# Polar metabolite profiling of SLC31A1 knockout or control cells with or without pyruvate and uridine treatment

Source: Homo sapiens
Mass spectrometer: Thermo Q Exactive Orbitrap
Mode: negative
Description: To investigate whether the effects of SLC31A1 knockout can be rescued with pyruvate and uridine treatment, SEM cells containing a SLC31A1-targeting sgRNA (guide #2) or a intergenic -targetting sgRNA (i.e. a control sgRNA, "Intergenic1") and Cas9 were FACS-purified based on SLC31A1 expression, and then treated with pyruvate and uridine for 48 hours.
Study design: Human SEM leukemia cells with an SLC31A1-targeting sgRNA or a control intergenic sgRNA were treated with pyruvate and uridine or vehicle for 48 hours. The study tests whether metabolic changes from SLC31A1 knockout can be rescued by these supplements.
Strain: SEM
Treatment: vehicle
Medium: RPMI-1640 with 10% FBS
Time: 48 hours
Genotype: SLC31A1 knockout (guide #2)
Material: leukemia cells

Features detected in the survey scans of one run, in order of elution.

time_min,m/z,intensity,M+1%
6.86,201.026,4.9e5,-
6.86,87.996,4.4e5,-
6.89,812.924,1.4e6,-
6.89,172.025,1.1e6,-
6.89,277.009,3.1e5,-
6.89,814.923,2.4e5,-
6.89,153.946,2.3e5,-
6.91,291.053,5.1e5,-
6.91,394.883,2.6e5,-
6.91,120.999,1.2e6,-
6.91,247.063,1.1e6,-
6.91,246.023,8.1e5,-
6.91,247.027,6.1e5,-
6.91,217.021,4.6e5,-
6.91,217.053,3.8e5,-
6.91,288.975,3.8e5,-
6.91,235.046,3.2e5,-
6.91,257.993,2.7e5,-
6.91,246.067,2.7e5,-
6.91,378.989,2.7e5,-
6.91,125.002,2.2e5,-
6.91,291.036,2.0e5,-
6.91,156.996,1.8e5,-
6.91,301.057,1.5e5,-
6.91,256.046,1.3e5,-
6.93,333.047,1.1e6,-
6.93,439.045,1.6e5,-
6.93,657.038,1.5e5,-
6.94,203.037,1.6e6,-
6.94,163.061,9.5e5,-
6.94,207.051,7.2e5,-
6.94,273.073,3.5e5,-
6.94,74.025,2.8e5,-
6.94,377.073,2.7e5,-
6.94,129.033,2.0e5,-
6.94,103.040,1.9e5,-
6.94,298.003,1.2e5,-
6.96,319.048,1.5e6,15
6.96,335.063,1.1e6,-
6.96,363.997,8.5e5,-
